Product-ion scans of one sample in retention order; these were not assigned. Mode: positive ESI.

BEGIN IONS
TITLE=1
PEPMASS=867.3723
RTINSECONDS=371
437.195 7
453.167 100
454.171 30
455.167 11
456.170 5
END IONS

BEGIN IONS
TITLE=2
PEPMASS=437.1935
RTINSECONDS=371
107.084 3
120.086 5
121.067 3
125.096 3
127.052 3
135.081 3
140.069 3
161.100 3
173.063 3
187.150 3
192.107 3
200.099 4
247.089 3
265.182 3
268.272 3
273.839 3
303.114 4
335.186 3
364.150 3
380.055 3
416.774 3
437.194 100
END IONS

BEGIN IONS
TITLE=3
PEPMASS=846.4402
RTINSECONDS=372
113.860 5
119.085 50
135.079 32
136.086 9
184.074 18
185.167 5
255.099 5
281.136 24
282.142 7
295.122 5
414.836 5
415.211 100
416.213 41
417.216 5
432.241 7
433.242 5
437.193 77
437.248 6
438.197 5
453.176 5
661.606 12
662.613 5
END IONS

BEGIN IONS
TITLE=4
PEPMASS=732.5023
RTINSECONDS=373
85.027 10
95.083 8
115.096 9
119.086 10
155.018 8
184.074 20
235.239 9
282.279 17
300.298 8
301.290 8
316.323 89
317.321 29
318.301 100
319.309 13
328.876 9
363.104 11
437.190 39
438.194 12
447.063 10
550.486 10
591.606 8
676.307 9
END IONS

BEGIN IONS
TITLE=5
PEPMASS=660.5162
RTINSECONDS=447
89.057 7
149.024 5
264.273 5
291.227 12
293.213 8
318.225 6
319.225 100
319.274 5
320.228 25
321.239 10
323.152 5
363.248 11
364.282 74
364.345 6
365.094 5
365.217 5
365.289 11
369.172 5
390.294 6
501.305 7
520.511 9
526.285 7
END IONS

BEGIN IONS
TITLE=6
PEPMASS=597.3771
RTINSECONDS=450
95.085 7
133.085 5
149.024 5
158.085 4
176.017 4
205.084 5
279.161 6
279.227 4
280.164 5
301.141 60
302.140 8
306.217 4
317.118 6
317.206 6
319.165 4
319.225 100
320.228 19
321.237 11
341.306 6
495.253 4
595.383 58
597.383 4
END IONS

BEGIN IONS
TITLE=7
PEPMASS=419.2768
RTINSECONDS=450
80.052 5
86.093 6
103.053 5
112.050 5
121.064 12
127.035 5
138.126 5
139.048 5
171.060 5
185.135 4
188.068 5
190.039 5
200.105 8
236.112 6
239.820 5
240.029 5
308.288 5
347.200 8
359.297 4
364.303 5
403.341 5
419.279 100
END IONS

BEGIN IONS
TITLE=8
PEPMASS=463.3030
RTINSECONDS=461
84.084 8
97.067 6
97.102 6
98.098 6
138.117 6
142.031 8
162.063 7
177.123 10
198.058 6
225.175 6
278.165 6
281.257 5
294.316 100
295.316 9
312.326 27
349.325 6
373.268 6
392.291 10
417.306 5
419.176 6
448.323 8
463.302 36
END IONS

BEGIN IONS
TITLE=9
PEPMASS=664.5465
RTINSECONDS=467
151.144 4
252.267 5
253.271 4
264.270 15
265.268 5
299.256 5
321.239 68
322.243 15
363.248 11
363.279 4
364.253 5
365.233 6
365.298 8
366.230 4
366.298 100
367.182 7
367.228 5
367.299 30
368.294 5
521.511 4
523.477 7
524.477 5
END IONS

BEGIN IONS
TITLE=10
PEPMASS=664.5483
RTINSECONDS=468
252.274 6
264.269 11
265.275 6
266.777 5
299.266 5
321.239 83
322.243 31
343.217 4
353.192 4
363.251 5
363.279 5
365.235 6
366.299 100
366.360 8
367.302 34
368.299 8
369.391 5
521.517 4
523.473 14
524.466 7
618.606 4
662.377 6
END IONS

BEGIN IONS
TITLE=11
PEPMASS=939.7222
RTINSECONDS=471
343.223 100
344.225 29
345.232 6
636.459 4
641.473 12
END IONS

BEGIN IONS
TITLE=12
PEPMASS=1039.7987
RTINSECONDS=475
194.116 15
204.094 12
285.151 12
308.098 12
321.239 28
322.247 23
441.195 71
599.516 12
603.528 32
605.552 19
609.454 12
682.461 18
683.489 20
737.587 13
739.566 18
740.523 45
741.551 100
742.559 100
743.565 20
744.546 15
745.559 13
881.219 13
END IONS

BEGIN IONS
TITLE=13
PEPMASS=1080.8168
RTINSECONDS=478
384.361 14
433.285 14
554.537 14
569.217 22
570.220 14
630.613 14
647.649 13
676.613 14
708.474 15
726.550 15
779.536 18
780.548 24
781.596 19
782.336 13
782.569 100
783.568 83
784.505 16
784.572 28
828.562 13
850.700 15
854.453 14
1077.706 16
END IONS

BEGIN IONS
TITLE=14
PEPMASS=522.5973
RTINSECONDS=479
116.021 10
125.057 13
127.059 10
133.087 17
145.051 18
155.013 14
159.114 10
165.081 11
184.075 13
203.093 12
241.117 11
253.217 12
264.268 28
265.271 19
287.202 11
305.205 10
310.304 10
351.260 10
405.233 10
429.425 11
519.411 11
522.595 100
END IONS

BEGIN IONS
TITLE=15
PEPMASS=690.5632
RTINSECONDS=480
88.935 9
154.096 9
181.183 8
184.072 80
259.171 19
321.244 35
347.257 9
349.231 12
389.263 8
391.239 9
391.277 11
391.342 8
392.313 100
392.378 13
393.267 14
393.317 32
405.189 8
549.488 16
550.522 30
551.513 17
552.532 32
553.533 17
END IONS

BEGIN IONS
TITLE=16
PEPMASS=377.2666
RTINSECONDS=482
105.069 42
121.068 67
129.066 43
137.097 58
139.116 57
149.075 43
149.105 43
149.133 53
169.074 65
171.112 50
177.115 50
181.130 50
182.080 49
182.098 51
184.073 100
190.060 55
195.092 50
265.276 54
272.105 53
301.115 51
359.338 51
375.362 56
END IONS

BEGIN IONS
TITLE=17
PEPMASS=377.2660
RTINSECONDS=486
116.071 66
121.103 78
125.001 100
125.086 67
134.056 60
137.112 58
149.021 56
150.115 57
182.086 91
182.120 56
184.074 68
185.130 57
195.106 72
203.184 56
210.151 62
237.131 61
255.185 54
292.217 55
311.257 57
333.235 66
359.342 83
377.266 64
END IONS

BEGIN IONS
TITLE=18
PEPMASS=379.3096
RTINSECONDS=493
83.014 14
95.008 17
95.085 17
109.104 18
137.102 12
148.083 13
155.060 17
182.083 22
193.153 15
225.128 15
249.187 12
251.059 15
261.183 13
262.128 13
264.270 13
314.287 14
321.125 14
333.334 14
349.381 14
350.154 14
377.250 14
379.307 100
END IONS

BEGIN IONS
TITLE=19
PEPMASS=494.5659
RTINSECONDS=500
95.081 12
97.086 11
121.067 13
127.105 11
133.101 12
147.062 12
167.041 11
173.083 11
180.171 12
192.064 11
198.155 11
211.141 12
241.281 11
242.285 21
259.282 13
270.318 18
293.241 14
322.131 12
322.347 19
424.341 11
453.819 12
494.567 100
END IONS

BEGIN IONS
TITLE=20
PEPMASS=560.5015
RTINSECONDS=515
104.107 21
109.098 14
120.084 14
124.998 33
184.073 27
194.806 13
199.082 13
219.178 13
221.244 13
247.177 14
252.149 13
265.142 16
269.227 13
270.275 21
283.171 17
305.224 14
305.296 13
309.167 16
354.138 13
418.350 18
539.354 17
560.501 100
END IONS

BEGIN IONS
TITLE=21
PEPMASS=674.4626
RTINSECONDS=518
107.051 15
184.072 93
219.174 29
259.166 16
267.123 100
268.132 20
269.129 13
321.245 11
323.186 89
324.191 30
379.256 12
415.177 53
416.180 18
433.188 33
434.192 14
471.239 46
472.244 19
489.250 45
490.256 13
527.301 48
528.304 28
545.312 16
END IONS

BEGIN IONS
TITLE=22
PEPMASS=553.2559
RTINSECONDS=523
114.126 10
123.117 10
135.083 10
159.104 8
209.146 10
222.081 9
252.275 9
265.276 8
270.276 20
271.284 10
283.261 16
286.041 9
286.315 8
311.270 10
311.294 13
312.296 21
391.322 8
409.361 10
410.373 9
436.348 11
550.623 11
553.259 100
END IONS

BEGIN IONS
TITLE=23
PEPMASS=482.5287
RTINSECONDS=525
83.059 16
109.099 14
123.056 14
127.086 12
137.068 16
140.074 24
149.026 15
184.075 24
186.091 12
226.250 13
254.281 37
264.264 14
316.088 15
338.360 13
341.299 13
413.349 13
422.476 15
464.512 13
465.354 13
465.528 21
477.351 15
482.528 100
END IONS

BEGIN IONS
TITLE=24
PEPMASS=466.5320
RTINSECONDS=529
109.105 14
111.117 11
116.073 15
124.070 13
129.100 12
133.087 24
135.117 13
153.116 13
178.027 11
184.073 22
217.086 10
223.164 11
224.065 10
244.270 11
272.161 11
281.141 10
301.215 10
331.289 13
401.345 10
405.253 10
435.663 11
466.533 100
END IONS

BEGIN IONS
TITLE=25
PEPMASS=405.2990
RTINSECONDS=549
47.023 42
93.070 40
95.062 48
96.082 49
105.071 46
107.071 46
120.119 36
124.997 41
137.099 39
138.105 48
152.070 43
165.020 37
184.072 72
184.114 42
195.098 40
201.158 34
264.268 100
315.236 38
333.250 48
345.262 35
359.350 36
387.317 36
END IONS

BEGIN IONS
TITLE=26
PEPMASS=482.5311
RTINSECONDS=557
81.071 7
85.013 8
86.096 9
95.085 7
109.102 12
172.117 7
187.050 7
223.164 8
226.253 7
230.247 8
243.870 7
251.232 7
254.288 9
255.287 10
258.280 14
268.296 16
273.255 7
283.322 7
310.315 7
324.336 7
443.864 7
482.528 100
END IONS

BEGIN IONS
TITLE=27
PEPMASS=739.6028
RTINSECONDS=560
125.000 3
164.008 4
184.073 100
185.076 13
186.078 8
381.298 35
382.301 8
599.502 5
600.493 3
601.515 5
602.520 4
603.532 5
END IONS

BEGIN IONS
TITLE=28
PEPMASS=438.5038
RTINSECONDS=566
95.041 10
105.069 10
109.067 10
132.126 9
139.027 10
142.157 9
144.076 11
146.023 11
165.125 10
169.100 10
173.012 8
174.123 11
184.073 15
203.164 9
240.229 9
245.194 9
266.115 9
270.308 9
310.272 9
326.299 10
413.341 10
438.504 100
END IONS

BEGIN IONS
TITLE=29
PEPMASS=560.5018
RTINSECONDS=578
86.058 13
91.058 11
95.052 12
109.103 12
111.122 13
120.082 11
184.073 13
190.088 10
192.138 11
202.098 14
230.088 12
231.151 16
241.176 13
254.278 10
262.259 11
306.308 11
386.254 13
405.342 11
442.315 11
557.582 10
558.563 11
560.500 100
END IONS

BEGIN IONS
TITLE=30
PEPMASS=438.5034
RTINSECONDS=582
86.097 8
88.073 8
89.061 10
94.049 9
95.085 8
99.045 8
109.100 12
111.115 8
145.106 8
150.137 10
157.034 7
170.169 9
191.186 8
223.785 8
242.221 8
242.287 16
270.714 8
295.317 8
298.272 12
309.317 8
348.331 8
438.503 100
END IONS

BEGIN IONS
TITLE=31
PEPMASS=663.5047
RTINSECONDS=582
127.064 14
133.080 12
146.104 12
252.273 23
253.271 15
264.269 61
278.331 12
282.277 39
284.295 15
293.308 14
299.094 12
312.290 12
411.290 11
467.370 13
522.489 100
523.484 78
524.501 59
618.619 22
630.613 20
631.652 17
661.586 18
661.630 13
END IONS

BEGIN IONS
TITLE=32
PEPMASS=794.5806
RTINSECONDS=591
124.999 5
184.073 100
185.076 18
186.080 6
266.258 4
339.290 4
341.303 6
587.542 3
605.548 14
606.552 16
607.554 11
610.531 3
613.476 6
652.544 3
653.553 6
654.551 8
655.578 3
734.570 12
735.572 7
736.573 3
737.471 7
792.595 6
END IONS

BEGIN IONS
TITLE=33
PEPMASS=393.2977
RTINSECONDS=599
86.096 12
95.088 8
112.100 9
116.088 11
121.025 15
121.099 7
135.988 10
139.004 7
149.024 100
150.025 14
159.084 10
184.072 31
192.141 8
193.120 9
208.176 7
223.099 8
264.235 10
264.267 20
346.317 8
347.293 8
391.373 9
393.301 11
END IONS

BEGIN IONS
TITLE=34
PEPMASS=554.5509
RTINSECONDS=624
118.082 28
125.080 18
145.102 17
176.117 17
201.163 17
227.170 17
270.279 40
271.277 20
271.336 17
283.265 27
289.190 18
298.306 23
300.370 21
311.295 37
312.300 18
428.404 17
455.798 17
511.473 18
551.633 82
552.566 23
552.636 20
554.556 100
END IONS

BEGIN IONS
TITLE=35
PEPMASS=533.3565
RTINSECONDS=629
84.046 18
101.068 15
126.053 35
138.055 84
144.070 56
145.071 17
153.106 17
175.134 16
204.085 47
216.047 18
264.269 100
282.278 18
284.293 21
481.848 18
491.500 16
494.534 16
502.500 21
520.514 29
521.514 51
530.459 16
531.402 15
531.433 23
END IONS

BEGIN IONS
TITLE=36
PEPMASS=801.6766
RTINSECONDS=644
86.097 5
184.074 100
185.074 7
186.075 3
252.271 4
264.270 13
265.271 4
590.592 4
602.586 19
603.593 4
604.597 4
620.600 8
621.595 5
659.591 3
782.650 4
783.650 4
END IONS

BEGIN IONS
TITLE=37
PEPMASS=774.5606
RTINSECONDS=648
83.061 3
98.988 3
119.079 3
124.090 3
165.118 4
184.073 100
185.079 9
196.001 3
225.215 3
245.196 3
264.266 5
387.285 5
387.336 3
574.559 3
592.570 6
611.549 3
630.569 4
631.563 5
632.569 3
633.581 10
772.619 6
774.563 11
END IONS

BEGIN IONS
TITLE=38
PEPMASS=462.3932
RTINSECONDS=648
95.083 47
97.086 47
106.125 50
108.044 48
111.027 60
114.104 60
121.059 46
125.068 43
163.062 48
165.145 60
166.135 46
184.071 47
290.235 42
323.288 51
346.208 44
349.240 43
359.346 49
419.380 67
420.194 67
420.343 76
421.336 47
462.389 100
END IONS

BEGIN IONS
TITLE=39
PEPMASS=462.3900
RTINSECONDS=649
61.899 17
85.067 24
132.103 23
135.117 21
146.975 18
163.143 22
165.132 17
173.099 21
179.107 24
182.188 17
193.120 21
204.151 20
209.066 18
215.262 19
221.217 20
249.178 19
278.321 17
284.279 19
303.267 20
420.352 30
421.350 29
462.394 100
END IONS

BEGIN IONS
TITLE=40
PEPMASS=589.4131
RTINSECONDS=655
137.140 64
149.091 55
159.119 75
178.117 56
223.161 57
227.263 61
260.176 57
307.108 100
350.214 63
363.176 90
364.181 63
418.184 67
475.286 74
476.318 60
477.412 59
533.338 58
541.420 55
586.564 58
587.413 72
587.463 78
587.513 62
587.533 80
END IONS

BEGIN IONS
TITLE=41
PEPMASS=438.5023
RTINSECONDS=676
106.063 11
119.051 12
120.082 10
125.062 10
125.099 11
130.161 10
143.159 9
182.065 10
186.186 10
200.197 11
201.095 10
242.282 11
251.124 9
263.194 11
273.221 13
280.135 11
292.312 9
304.303 10
359.330 11
396.359 9
418.326 11
438.503 100
END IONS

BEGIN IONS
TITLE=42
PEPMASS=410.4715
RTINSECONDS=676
83.084 15
95.085 16
99.112 13
101.067 12
118.088 21
122.090 13
144.059 16
152.146 12
158.157 16
184.077 24
189.119 17
211.210 13
224.115 13
243.286 15
264.271 13
271.204 13
281.150 15
293.243 14
308.290 14
337.370 13
368.388 14
410.476 100
END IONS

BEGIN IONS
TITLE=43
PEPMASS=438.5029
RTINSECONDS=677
95.085 8
100.074 8
105.067 9
111.119 9
114.128 8
128.072 11
131.086 8
195.080 10
200.194 8
212.239 9
214.210 9
240.266 10
255.150 13
267.167 9
287.182 9
338.169 9
338.352 9
340.352 8
380.419 9
387.324 15
395.172 10
438.503 100
END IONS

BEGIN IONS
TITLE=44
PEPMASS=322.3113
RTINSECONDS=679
79.056 11
107.053 13
110.067 10
138.103 13
141.071 14
145.097 12
149.138 14
158.075 12
185.141 12
198.099 11
198.228 15
199.128 13
200.094 11
203.142 15
214.115 11
230.140 12
238.096 10
240.116 10
265.202 15
304.207 12
320.163 17
322.310 100
END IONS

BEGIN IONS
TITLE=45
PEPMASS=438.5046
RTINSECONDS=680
95.087 11
101.071 11
122.068 9
123.080 11
123.116 10
133.099 10
165.125 11
173.023 11
179.145 10
205.113 12
214.214 10
214.249 18
235.243 14
243.135 10
289.215 8
290.253 11
302.148 11
350.286 8
361.384 10
408.430 10
436.388 17
438.506 100
END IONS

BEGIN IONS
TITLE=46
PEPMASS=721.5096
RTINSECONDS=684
115.073 9
123.122 8
164.004 9
166.153 10
170.105 8
175.148 9
184.075 100
337.278 8
538.519 11
539.534 12
556.534 15
577.521 12
578.522 13
605.554 10
607.113 9
664.458 10
679.443 13
681.476 8
685.431 19
718.653 11
718.819 9
719.514 8
END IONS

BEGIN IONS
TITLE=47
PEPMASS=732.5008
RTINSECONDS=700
184.074 100
185.075 5
261.136 4
264.268 5
265.262 4
279.268 4
292.292 4
339.288 6
340.292 7
532.499 5
550.513 5
551.327 4
589.523 10
590.522 6
591.534 5
592.527 6
607.384 9
663.457 4
686.429 5
687.445 24
688.443 18
689.446 5
END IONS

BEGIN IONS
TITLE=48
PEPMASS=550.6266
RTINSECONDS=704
101.072 8
130.066 8
132.089 7
137.133 8
143.102 8
154.087 8
197.116 7
218.103 7
247.190 8
254.290 13
264.277 7
278.285 7
282.332 8
294.280 7
436.419 7
438.427 7
443.361 7
492.576 7
514.250 8
534.574 9
547.376 12
550.626 100
END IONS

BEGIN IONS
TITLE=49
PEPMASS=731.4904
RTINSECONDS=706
184.073 56
185.075 7
266.287 5
294.313 5
337.271 5
339.288 17
340.297 9
392.287 6
532.510 5
551.341 6
589.522 12
590.524 7
591.526 4
607.398 6
663.453 4
685.438 11
686.440 100
686.507 5
687.443 98
687.541 7
688.449 22
689.453 9
END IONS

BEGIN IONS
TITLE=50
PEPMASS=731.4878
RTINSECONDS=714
86.095 5
95.083 5
109.098 5
132.100 5
135.119 5
184.073 98
185.073 7
337.273 7
338.315 5
339.288 17
340.293 8
390.275 6
551.310 6
589.537 8
591.537 7
592.535 7
685.432 11
686.437 97
686.523 5
687.442 100
688.444 32
689.436 7
END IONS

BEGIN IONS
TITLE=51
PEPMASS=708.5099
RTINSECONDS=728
86.095 11
101.069 12
133.086 11
175.097 11
184.071 34
253.144 10
439.199 13
480.413 11
495.264 50
496.264 10
551.330 84
552.328 32
553.347 14
565.522 14
607.179 11
607.391 100
608.394 37
608.455 12
609.386 13
663.449 96
664.455 37
665.461 28
END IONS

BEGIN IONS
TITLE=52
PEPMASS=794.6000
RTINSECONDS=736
104.103 7
133.080 7
184.074 100
185.074 8
194.997 8
201.163 8
243.177 7
309.139 7
421.328 7
461.272 7
494.395 10
605.560 15
606.555 23
649.511 8
650.505 12
653.540 7
654.555 17
655.560 19
663.440 9
689.586 7
790.540 7
794.600 16
END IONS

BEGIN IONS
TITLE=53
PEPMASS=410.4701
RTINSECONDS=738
86.093 17
87.940 9
91.056 9
114.119 10
127.077 11
146.097 10
147.999 10
151.110 10
186.216 10
201.166 10
204.086 10
228.231 15
229.233 11
242.248 11
242.285 11
245.150 10
254.252 10
329.215 9
340.227 12
377.297 10
408.334 18
410.471 100
END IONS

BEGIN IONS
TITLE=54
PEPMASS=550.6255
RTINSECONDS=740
109.102 9
123.119 7
124.087 7
161.131 8
163.157 8
181.154 7
205.158 7
239.213 7
252.270 34
264.269 100
272.260 8
277.254 9
282.279 25
282.316 8
282.351 8
305.216 7
508.545 36
509.441 8
509.553 28
518.488 10
534.566 8
550.625 99
END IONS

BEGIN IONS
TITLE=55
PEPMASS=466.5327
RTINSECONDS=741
81.067 4
86.095 4
105.065 4
107.052 5
109.107 6
135.113 4
140.145 5
191.177 4
193.189 4
196.112 5
196.204 4
240.270 4
243.212 5
254.243 10
350.295 4
357.340 4
367.256 4
419.172 5
431.309 5
433.281 5
464.488 6
466.534 100
END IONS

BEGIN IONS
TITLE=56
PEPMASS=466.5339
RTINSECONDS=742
82.992 4
95.083 8
109.098 5
136.090 4
152.112 5
153.126 5
202.067 5
226.253 4
240.265 5
242.278 6
243.288 5
254.253 9
270.236 5
272.298 5
282.275 4
289.180 5
318.289 5
414.376 5
464.291 4
464.480 5
464.531 7
466.535 100
END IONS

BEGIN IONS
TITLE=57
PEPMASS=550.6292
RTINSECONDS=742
84.067 6
93.069 5
101.072 8
242.245 5
251.238 7
252.268 14
252.310 7
264.269 76
265.266 9
270.273 7
278.242 6
282.279 17
282.316 8
284.290 5
427.360 7
460.346 5
492.542 5
508.544 100
509.546 35
518.490 5
534.560 10
550.625 62
END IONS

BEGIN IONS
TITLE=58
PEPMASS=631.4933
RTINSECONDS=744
124.072 14
125.075 14
135.115 14
149.128 13
166.109 14
242.180 17
264.270 16
265.269 14
280.265 17
291.205 15
319.222 15
321.236 13
356.079 14
403.351 13
477.251 14
564.445 13
575.486 16
577.425 13
585.527 29
629.513 19
629.552 27
631.492 100
END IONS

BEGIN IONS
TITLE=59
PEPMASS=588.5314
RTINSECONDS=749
123.095 13
126.104 14
140.079 14
147.112 14
151.076 13
234.201 15
238.000 14
260.162 14
261.231 12
288.183 15
312.678 13
313.266 12
321.210 13
414.889 15
526.528 15
529.534 12
541.489 13
545.451 13
548.463 17
586.518 18
586.586 15
588.529 100
END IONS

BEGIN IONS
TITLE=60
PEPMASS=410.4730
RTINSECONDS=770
97.112 13
107.086 11
116.069 13
121.104 13
132.100 12
137.056 14
177.121 15
181.969 14
184.073 29
186.225 12
201.093 14
214.259 18
219.171 13
228.241 13
230.240 11
264.277 12
266.252 17
272.129 13
292.139 14
325.153 13
408.361 13
410.473 100
END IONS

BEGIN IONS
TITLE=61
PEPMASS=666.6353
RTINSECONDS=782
101.073 16
123.095 17
223.149 17
252.272 27
253.160 15
264.270 100
265.272 22
268.260 16
276.292 17
283.278 15
357.344 17
361.198 15
495.255 15
523.471 34
524.476 29
624.559 26
625.551 17
630.618 22
631.614 18
648.449 16
648.628 19
664.641 16
END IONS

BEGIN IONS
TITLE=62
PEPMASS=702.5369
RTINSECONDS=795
95.082 12
124.999 11
151.149 10
176.869 12
184.072 100
207.130 11
224.270 10
240.238 10
262.251 10
265.259 16
298.327 11
311.259 10
325.275 11
339.290 44
340.297 11
364.259 12
561.486 19
561.656 10
563.503 12
564.533 30
596.296 10
656.461 10
END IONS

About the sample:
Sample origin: Homo sapiens sputum microbiota with fermented food microbes
Mass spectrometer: maXis
Sample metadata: material: cystic fibrosis sputum; treatment: co-culture with fermented food FF12
Project: CF Sputum vs. Food
Tags: sputum
